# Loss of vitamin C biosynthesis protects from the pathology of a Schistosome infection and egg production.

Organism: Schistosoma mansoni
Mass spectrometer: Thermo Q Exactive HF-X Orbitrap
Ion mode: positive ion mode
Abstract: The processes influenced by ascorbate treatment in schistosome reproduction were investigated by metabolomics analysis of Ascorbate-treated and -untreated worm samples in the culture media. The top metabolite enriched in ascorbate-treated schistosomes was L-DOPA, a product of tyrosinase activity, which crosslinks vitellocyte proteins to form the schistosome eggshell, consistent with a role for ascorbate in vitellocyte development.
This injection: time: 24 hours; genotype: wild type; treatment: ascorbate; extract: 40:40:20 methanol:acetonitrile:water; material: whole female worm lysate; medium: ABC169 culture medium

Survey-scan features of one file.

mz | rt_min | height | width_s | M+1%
86.950 | 1.42 | 1.8e5 | 16 | -
164.107 | 1.42 | 1.7e5 | 6 | -
865.649 | 1.42 | 1.5e5 | 7 | -
282.278 | 1.44 | 3.3e5 | 17 | -
199.107 | 1.44 | 3.1e5 | 13 | -
813.616 | 1.44 | 3.1e5 | 17 | -
111.055 | 1.44 | 3.0e5 | 11 | -
770.603 | 1.44 | 3.0e5 | 9 | -
167.083 | 1.44 | 3.0e5 | 14 | -
794.603 | 1.44 | 2.5e5 | 16 | -
828.549 | 1.44 | 2.1e5 | 16 | -
127.086 | 1.44 | 1.8e5 | 9 | -
536.165 | 1.44 | 1.7e5 | 11 | -
70.065 | 1.46 | 3.3e5 | 13 | -
82.065 | 1.46 | 2.9e5 | 19 | -
165.051 | 1.46 | 2.8e5 | 19 | -
137.132 | 1.46 | 2.1e5 | 8 | -
213.148 | 1.46 | 2.0e5 | 8 | -
198.185 | 1.46 | 1.4e5 | 6 | -
171.112 | 1.48 | 1.9e6 | 23 | -
220.117 | 1.48 | 1.7e6 | 16 | -
151.111 | 1.48 | 3.5e5 | 10 | -
388.196 | 1.48 | 3.5e5 | 7 | -
197.153 | 1.48 | 2.7e5 | 7 | -
93.070 | 1.48 | 2.6e5 | 16 | -
180.101 | 1.48 | 2.3e5 | 16 | -
179.106 | 1.48 | 2.3e5 | 5 | -
403.174 | 1.48 | 2.2e5 | 13 | -
218.138 | 1.48 | 2.0e5 | 19 | -
446.235 | 1.48 | 2.0e5 | 19 | -
87.044 | 1.48 | 1.9e5 | 9 | -
185.092 | 1.48 | 1.8e5 | 9 | -
149.132 | 1.48 | 1.8e5 | 9 | -
108.044 | 1.48 | 1.6e5 | 9 | -
199.132 | 1.48 | 1.3e5 | 9 | -
445.118 | 1.50 | 4.6e5 | 18 | -
257.057 | 1.50 | 3.8e5 | 19 | -
162.076 | 1.50 | 3.8e5 | 15 | -
797.586 | 1.50 | 2.6e5 | 10 | -
429.087 | 1.50 | 2.5e5 | 17 | -
76.039 | 1.50 | 2.1e5 | 6 | -
168.093 | 1.50 | 2.1e5 | 22 | -
773.587 | 1.50 | 1.4e5 | 8 | -
227.138 | 1.50 | 1.3e5 | 8 | -
166.127 | 1.51 | 6.6e5 | 8 | -
166.072 | 1.51 | 2.4e5 | 10 | -
175.111 | 1.51 | 2.0e5 | 19 | -
211.107 | 1.51 | 2.0e5 | 14 | -
376.232 | 1.51 | 1.8e5 | 17 | -
392.286 | 1.51 | 1.5e5 | 10 | -
166.103 | 1.51 | 1.4e5 | 10 | -
114.066 | 1.53 | 2.2e5 | 24 | -
216.159 | 1.53 | 1.6e5 | 7 | -
820.524 | 1.55 | 4.0e5 | 18 | -
213.123 | 1.55 | 3.8e5 | 15 | -
856.581 | 1.55 | 3.6e5 | 14 | 66
864.645 | 1.55 | 3.5e5 | 17 | -
189.073 | 1.55 | 3.5e5 | 9 | -
309.126 | 1.55 | 3.0e5 | 14 | -
274.083 | 1.55 | 3.0e5 | 18 | -
848.555 | 1.55 | 2.8e5 | 17 | -
846.539 | 1.55 | 2.7e5 | 12 | -
886.628 | 1.55 | 2.4e5 | 9 | -
425.156 | 1.55 | 2.4e5 | 15 | -
783.635 | 1.55 | 2.3e5 | 17 | -
331.130 | 1.55 | 2.3e5 | 13 | -
121.028 | 1.55 | 2.1e5 | 17 | -
160.096 | 1.55 | 1.9e5 | 13 | -
181.122 | 1.55 | 1.9e5 | 11 | -
85.028 | 1.55 | 1.8e5 | 11 | -
838.559 | 1.55 | 1.6e5 | 17 | -
161.096 | 1.55 | 1.4e5 | 14 | -
250.050 | 1.57 | 9.0e5 | 16 | -
234.076 | 1.57 | 8.9e5 | 35 | -
316.320 | 1.57 | 6.6e5 | 16 | -
233.149 | 1.57 | 5.2e5 | 9 | -
462.145 | 1.57 | 4.8e5 | 40 | -
112.087 | 1.57 | 4.2e5 | 24 | -
230.255 | 1.57 | 3.4e5 | 6 | -
125.059 | 1.57 | 2.8e5 | 17 | -
894.574 | 1.57 | 2.7e5 | 8 | -
441.129 | 1.57 | 2.2e5 | 14 | -
166.102 | 1.57 | 1.7e5 | 18 | -
357.087 | 1.57 | 1.2e5 | 8 | -
268.103 | 1.59 | 1.1e6 | 43 | -
222.052 | 1.59 | 5.9e5 | 15 | -
204.123 | 1.59 | 5.0e5 | 16 | -
289.292 | 1.59 | 4.4e5 | 15 | -
288.180 | 1.59 | 2.8e5 | 16 | -
246.133 | 1.59 | 1.7e5 | 17 | -
371.100 | 1.61 | 4.1e5 | 50 | -
695.356 | 1.61 | 3.0e5 | 11 | -
198.087 | 1.61 | 3.0e5 | 10 | -
821.527 | 1.61 | 2.1e5 | 11 | -
221.121 | 1.61 | 1.6e5 | 11 | -
235.118 | 1.63 | 2.2e6 | 10 | 18
305.124 | 1.63 | 1.4e6 | 10 | 13
95.060 | 1.63 | 9.5e5 | 23 | -
353.115 | 1.63 | 8.0e5 | 14 | -
367.165 | 1.63 | 4.8e5 | 9 | -
